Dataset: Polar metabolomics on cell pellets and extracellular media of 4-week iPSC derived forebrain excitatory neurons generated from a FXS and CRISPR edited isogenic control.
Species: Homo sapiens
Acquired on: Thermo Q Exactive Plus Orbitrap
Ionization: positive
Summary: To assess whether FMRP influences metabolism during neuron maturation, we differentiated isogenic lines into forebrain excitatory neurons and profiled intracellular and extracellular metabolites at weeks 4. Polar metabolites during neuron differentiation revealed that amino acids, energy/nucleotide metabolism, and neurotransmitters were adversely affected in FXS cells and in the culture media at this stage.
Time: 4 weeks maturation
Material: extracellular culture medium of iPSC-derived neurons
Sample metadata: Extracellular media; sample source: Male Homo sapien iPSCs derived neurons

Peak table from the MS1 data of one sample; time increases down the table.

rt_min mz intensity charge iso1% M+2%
3.26 200.237 4.9e4 - - -
3.29 97.040 3.4e5 - - -
3.29 288.155 2.2e5 - - -
3.29 123.042 1.8e5 - - -
3.29 399.027 7.6e4 - - -
3.29 147.077 7.2e4 - - -
3.29 268.118 5.7e4 - - -
3.29 203.139 5.5e4 - - -
3.29 202.072 5.5e4 - - -
3.29 119.090 5.0e4 - - -
3.31 444.066 2.6e5 1 20 -
3.31 170.118 2.2e5 - - -
3.31 168.090 1.5e5 - - -
3.31 124.112 1.1e5 - - -
3.31 140.038 8.7e4 - - -
3.31 163.133 8.1e4 - - -
3.31 218.139 7.4e4 - - -
3.31 510.136 7.1e4 - - -
3.31 167.100 6.6e4 - - -
3.31 163.112 5.5e4 - - -
3.31 485.092 5.4e4 - - -
3.34 153.066 1.1e5 - - -
3.41 184.097 1.9e5 - - -
3.41 250.093 7.2e4 - - -
3.41 133.064 5.7e4 - - -
3.41 197.129 4.2e4 - - -
3.43 263.096 4.8e5 1 17 -
3.43 148.097 2.2e5 - - -
3.43 232.119 5.6e4 - - -
3.43 156.150 5.3e4 - - -
3.43 296.052 4.5e4 - - -
3.46 197.103 5.7e5 1 9 -
3.46 126.055 2.1e5 - - -
3.46 149.071 2.1e5 - - -
3.46 265.155 5.6e4 - - -
3.46 125.038 5.2e4 - - -
3.46 140.071 4.9e4 - - -
3.50 166.975 4.9e4 - - -
3.53 155.154 3.4e5 - - -
3.53 138.066 2.7e5 - - -
3.53 416.373 1.9e5 - - -
3.53 228.232 1.7e5 - - -
3.53 98.061 1.7e5 - - -
3.53 75.056 1.5e5 - - -
3.53 168.946 1.2e5 - - -
3.53 130.098 7.7e4 - - -
3.53 133.080 6.1e4 - - -
3.53 239.128 5.5e4 - - -
3.53 226.180 4.7e4 - - -
3.55 140.082 7.4e5 1 7 -
3.55 163.098 3.3e5 - - -
3.55 152.082 3.3e5 - - -
3.55 144.928 3.0e5 - - -
3.55 100.051 2.8e5 - - -
3.55 154.098 2.8e5 - - -
3.55 179.093 1.8e5 - - -
3.55 141.066 1.4e5 - - -
3.55 114.128 1.2e5 - - -
3.55 99.067 1.0e5 - - -
3.55 150.066 9.5e4 - - -
3.55 161.082 9.4e4 - - -
3.55 183.113 6.9e4 - - -
3.55 129.139 6.2e4 - - -
3.55 206.093 5.5e4 - - -
3.55 343.306 4.3e4 - - -
3.55 223.169 4.1e4 - - -
3.55 156.113 3.8e4 - - -
3.58 139.087 1.8e5 - - -
3.58 102.067 1.4e5 - - -
3.58 98.080 1.3e5 - - -
3.58 99.075 8.6e4 - - -
3.58 159.157 4.4e4 - - -
3.58 628.194 3.4e4 - - -
3.60 107.061 2.0e5 - - -
3.60 85.040 1.4e5 - - -
3.60 252.109 1.2e5 - - -
3.60 151.087 1.1e5 - - -
3.60 212.033 9.9e4 - - -
3.60 93.045 7.4e4 - - -
3.60 205.108 6.3e4 - - -
3.60 309.227 4.8e4 - - -
3.60 846.290 4.4e4 - - -
3.60 150.128 3.9e4 - - -
3.62 125.082 4.3e5 - - -
3.62 145.097 2.4e5 - - -
3.62 134.081 1.7e5 - - -
3.62 108.056 1.5e5 - - -
3.62 84.056 1.4e5 - - -
3.62 244.154 8.8e4 - - -
3.62 187.108 7.2e4 - - -
3.62 113.046 5.4e4 - - -
3.62 436.342 4.5e4 - - -
3.62 174.149 4.2e4 - - -
3.62 130.061 4.2e4 - - -
3.65 139.050 7.4e5 - - -
3.65 137.082 3.8e5 - - -
3.65 148.087 2.3e5 - - -
3.65 110.060 1.3e5 - - -
3.65 208.133 8.8e4 - - -
3.65 142.061 7.7e4 - - -
3.65 154.123 7.3e4 - - -
3.65 663.453 6.7e4 - - -
3.67 136.087 6.6e5 - - -
3.67 125.071 4.8e5 - - -
3.67 85.077 4.7e5 - - -
3.67 98.097 3.8e5 - - -
3.67 149.082 3.4e5 - - -
3.67 143.082 3.4e5 - - -
3.67 175.098 2.3e5 - - -
3.67 123.067 2.2e5 - - -
3.67 87.056 2.1e5 - - -
3.67 150.103 2.0e5 - - -
3.67 138.103 1.8e5 - - -
3.67 116.107 1.8e5 - - -
3.67 164.093 1.7e5 - - -
3.67 193.097 1.6e5 - - -
3.67 193.108 1.3e5 - - -
3.67 146.027 1.2e5 - - -
3.67 169.097 9.3e4 - - -
3.67 191.093 9.3e4 - - -
3.67 155.093 9.0e4 - - -
3.67 141.077 8.8e4 - - -
3.67 708.510 8.3e4 - - -
3.67 198.128 7.7e4 - - -
3.67 204.124 7.5e4 - - -
3.67 135.081 7.3e4 - - -
3.67 192.088 7.0e4 - - -
3.67 177.077 6.7e4 - - -
3.67 388.101 6.6e4 - - -
3.67 169.109 6.4e4 - - -
3.67 113.082 6.2e4 - - -
3.67 192.102 5.4e4 - - -
3.70 127.087 8.1e5 1 10 -
3.70 101.071 6.1e5 - - -
3.70 196.078 5.3e5 1 12 -
3.70 125.082 5.1e5 - - -
3.70 111.056 4.4e5 - - -
3.70 109.076 2.7e5 - - -
3.70 166.098 2.5e5 - - -
3.70 347.140 2.3e5 - - -
3.70 135.063 2.3e5 - - -
3.70 128.082 2.2e5 - - -
3.70 134.071 1.9e5 - - -
3.70 99.092 1.7e5 - - -
3.70 123.092 1.4e5 - - -
3.70 144.138 1.3e5 - - -
3.70 141.102 1.3e5 - - -
3.70 162.103 1.3e5 - - -
3.70 96.056 1.2e5 - - -
3.70 106.066 1.2e5 - - -
3.70 165.077 1.1e5 - - -
3.70 142.098 9.4e4 - - -
3.70 189.113 9.2e4 - - -
3.70 153.102 9.1e4 - - -
3.70 115.051 8.6e4 - - -
3.70 128.144 6.9e4 - - -
3.70 200.237 6.7e4 - - -
3.70 214.108 5.8e4 - - -
3.70 181.097 5.2e4 - - -
3.70 269.211 5.1e4 - - -
3.70 113.060 5.1e4 - - -
3.72 99.056 5.3e5 - - -
3.72 156.991 4.8e5 - - -
3.72 84.045 2.0e5 - - -
3.72 274.055 1.7e5 - - -
3.72 234.918 1.6e5 - - -
3.72 153.077 1.5e5 - - -
3.72 135.067 1.3e5 - - -
3.72 146.165 1.2e5 - - -
3.72 178.098 1.1e5 - - -
3.72 340.259 1.0e5 - - -
3.72 144.077 9.2e4 - - -
3.72 187.098 7.8e4 - - -
3.72 162.113 7.5e4 - - -
3.72 139.061 6.6e4 - - -
3.72 154.061 6.3e4 - - -
3.72 74.072 5.9e4 - - -
3.72 208.108 5.3e4 - - -
3.72 286.237 5.2e4 - - -
3.72 209.154 4.8e4 - - -
3.74 170.096 2.3e5 - - -
3.74 72.045 8.9e4 - - -
3.74 165.102 6.2e4 - - -
3.74 167.154 6.2e4 - - -
3.74 87.045 4.6e4 - - -
3.77 124.076 7.4e5 - - -
3.77 124.087 6.8e5 1 12 -
3.77 171.078 4.4e5 - - -
3.77 163.075 1.7e5 - - -
3.77 170.103 1.6e5 - - -
3.77 101.035 1.2e5 - - -
3.77 195.081 1.1e5 - - -
3.77 176.092 1.1e5 - - -
3.77 180.113 1.1e5 - - -
3.77 168.069 9.8e4 - - -
3.77 140.057 7.9e4 - - -
3.77 126.128 6.8e4 - - -
3.77 269.099 4.7e4 - - -
3.77 209.060 4.1e4 - - -
3.79 217.118 2.0e5 - - -
3.79 170.057 1.8e5 - - -
3.79 137.046 1.5e5 - - -
3.79 167.082 1.4e5 - - -
3.79 170.011 1.3e5 - - -
3.79 170.106 9.6e4 - - -
3.79 182.093 9.2e4 - - -
3.79 83.086 8.3e4 - - -
3.79 532.439 6.4e4 - - -
3.79 88.051 5.3e4 - - -
3.79 417.376 4.4e4 - - -
3.81 219.076 1.3e5 - - -
3.81 122.060 1.2e5 - - -
3.81 201.066 9.7e4 - - -
3.81 163.112 6.6e4 - - -
3.81 112.040 5.9e4 - - -
3.81 215.077 5.8e4 - - -
3.81 200.165 5.3e4 - - -
3.81 680.479 5.2e4 - - -
3.81 89.060 4.2e4 - - -
3.84 377.145 1.3e5 - - -
3.84 106.053 1.3e5 - - -
3.84 220.056 1.3e5 - - -
3.84 140.071 7.7e4 - - -
3.84 295.075 7.0e4 - - -
3.84 151.062 5.6e4 - - -
3.84 198.113 5.6e4 - - -
3.84 211.108 5.1e4 - - -
3.84 213.094 3.6e4 - - -
3.86 186.076 5.9e4 - - -
3.86 256.059 5.0e4 - - -
3.86 208.170 4.8e4 - - -
3.86 227.116 4.7e4 - - -
3.86 306.072 4.2e4 - - -
3.86 382.877 4.0e4 - - -
3.86 399.127 3.9e4 - - -
3.89 185.129 5.8e4 - - -
3.89 236.164 4.4e4 - - -
3.91 233.158 6.3e5 - - -
3.91 229.155 1.8e5 - - -
3.91 286.310 5.7e4 - - -
3.91 132.066 4.9e4 - - -
3.91 309.227 4.8e4 - - -
3.91 135.117 4.5e4 - - -
3.91 538.163 4.1e4 - - -
3.93 127.062 6.9e4 - - -
3.93 189.114 6.3e4 - - -
3.93 104.037 4.8e4 - - -
3.93 160.901 4.4e4 - - -
3.93 192.138 3.8e4 - - -
3.96 234.134 8.1e4 - - -
3.96 312.130 7.1e4 - - -
3.96 126.078 5.1e4 - - -
3.96 982.275 5.0e4 - - -
3.96 269.161 4.5e4 - - -
3.96 180.088 4.3e4 - - -
3.96 139.062 4.3e4 - - -
3.96 178.036 4.3e4 - - -
3.96 85.029 3.7e4 - - -
3.98 143.154 3.0e5 - - -
3.98 189.123 6.4e4 - - -
3.98 234.159 4.8e4 - - -
3.98 96.064 4.2e4 - - -
3.98 198.149 3.9e4 - - -
3.98 91.095 3.9e4 - - -
3.98 234.149 3.4e4 - - -
4.01 200.128 5.5e4 - - -
4.01 238.180 4.2e4 - - -
4.01 709.514 3.3e4 - - -
4.03 215.103 4.1e4 - - -
4.03 166.123 3.7e4 - - -
4.05 116.082 6.0e4 - - -
4.05 393.297 5.4e4 - - -
4.05 136.112 4.4e4 - - -
4.05 286.238 3.9e4 - - -
4.08 182.118 6.0e4 - - -
4.08 296.052 5.5e4 - - -
4.08 194.104 4.3e4 - - -
4.08 110.097 4.2e4 - - -
4.08 212.165 4.2e4 - - -
4.08 269.100 4.0e4 - - -
4.10 135.081 4.9e4 - - -
4.13 216.159 8.1e4 - - -
4.13 166.975 6.1e4 - - -
4.13 326.280 5.0e4 - - -
4.13 183.149 4.0e4 - - -
4.13 180.045 3.0e4 - - -
4.15 268.104 7.9e5 1 11 -
4.18 133.063 5.1e4 - - -
4.18 254.175 3.6e4 - - -
4.20 128.071 2.6e5 - - -
4.20 183.088 9.5e4 - - -
4.20 339.264 5.7e4 - - -
4.20 181.097 4.5e4 - - -
4.20 117.091 3.0e4 - - -
4.22 74.061 6.9e5 - - -
4.22 369.428 4.2e4 - - -
4.22 240.143 4.1e4 - - -
4.22 239.128 4.0e4 - - -
4.22 219.106 3.8e4 - - -
4.22 192.102 3.5e4 - - -
4.22 209.060 3.4e4 - - -
4.25 191.049 6.9e4 - - -
4.25 225.096 6.3e4 - - -
4.25 167.090 2.9e4 - - -
4.27 172.170 6.8e4 - - -
4.27 311.269 4.9e4 - - -
4.27 134.027 4.8e4 - - -
4.27 259.190 4.7e4 - - -
4.27 148.116 4.1e4 - - -
4.27 192.138 3.4e4 - - -
4.30 118.087 6.6e5 1 7 -
4.30 172.112 3.8e4 - - -
4.30 685.202 3.0e4 - - -
4.32 112.051 2.2e5 - - -
4.32 155.082 1.5e5 - - -
4.32 244.067 5.5e4 - - -
4.32 531.407 4.3e4 - - -
4.32 280.090 3.4e4 - - -
4.32 158.093 3.3e4 - - -
4.32 160.901 3.3e4 - - -
4.34 105.045 1.3e5 - - -
4.34 153.066 6.4e4 - - -
4.34 162.113 5.5e4 - - -
4.34 290.269 3.9e4 - - -
4.37 222.085 4.6e5 - - -
4.37 183.076 3.4e5 - - -
4.37 200.103 2.5e5 - - -
4.37 180.138 9.7e4 - - -
4.37 167.154 5.5e4 - - -
4.37 150.091 4.8e4 - - -
4.37 273.051 4.3e4 - - -
4.37 78.956 4.3e4 - - -
4.37 258.108 4.2e4 - - -
4.37 154.061 4.1e4 - - -
4.37 87.100 4.0e4 - - -
4.39 402.126 1.8e5 - - -
4.39 132.066 1.1e5 - - -
4.39 146.154 6.2e4 - - -
4.39 219.134 5.3e4 - - -
4.39 221.116 4.4e4 - - -
4.39 166.123 4.2e4 - - -
4.39 159.157 3.9e4 - - -
4.39 223.169 3.9e4 - - -
4.39 133.064 3.7e4 - - -
4.42 221.092 1.7e5 - - -
4.42 251.070 1.7e5 - - -
4.42 264.082 1.5e5 - - -
4.42 200.092 7.3e4 - - -
4.42 116.127 5.3e4 - - -
4.44 405.199 8.1e4 - - -
4.44 400.887 6.3e4 - - -
4.44 284.961 6.0e4 - - -
4.44 445.165 4.4e4 - - -
4.44 187.098 3.6e4 - - -
4.44 174.149 3.5e4 - - -
4.44 140.057 3.3e4 - - -
4.46 118.087 7.0e5 - - -
4.46 202.107 3.6e5 - - -
4.46 88.113 3.2e5 - - -
4.46 105.045 1.4e5 - - -
4.46 134.118 1.1e5 - - -
4.46 206.081 9.7e4 - - -
4.46 209.103 9.3e4 - - -
4.46 97.992 5.5e4 - - -
4.46 137.059 4.5e4 - - -
4.46 167.118 4.4e4 - - -
4.46 184.133 4.4e4 - - -
4.46 211.200 3.5e4 - - -
4.46 214.108 3.2e4 - - -
4.49 242.100 8.1e5 - - -
4.49 139.018 2.3e5 - - -
4.49 184.097 1.6e5 - - -
4.49 227.085 1.3e5 - - -
4.49 324.092 5.3e4 - - -
4.49 211.108 3.4e4 - - -
4.51 173.092 4.4e4 - - -
4.51 140.959 4.3e4 - - -
4.54 164.067 2.7e5 - - -
4.54 145.134 1.1e5 - - -
4.54 212.103 1.0e5 - - -
4.54 94.046 4.8e4 - - -
4.56 137.046 7.7e5 1 7 -
4.56 123.041 4.3e5 - - -
4.56 310.128 7.1e4 - - -
4.56 133.105 6.4e4 - - -
4.56 453.343 5.8e4 - - -
4.56 417.377 4.9e4 - - -
4.56 663.453 4.6e4 - - -
4.56 171.077 4.0e4 - - -
4.58 290.153 6.1e4 - - -
4.61 115.087 6.9e5 - - -
4.61 141.139 2.4e5 - - -
4.61 136.048 1.9e5 - - -
4.61 89.108 1.4e5 - - -
4.61 152.057 8.7e4 - - -
4.61 214.099 5.4e4 - - -
4.63 146.118 3.9e5 - - -
4.63 329.143 1.8e5 - - -
4.63 182.165 1.5e5 - - -
4.63 250.043 1.3e5 - - -
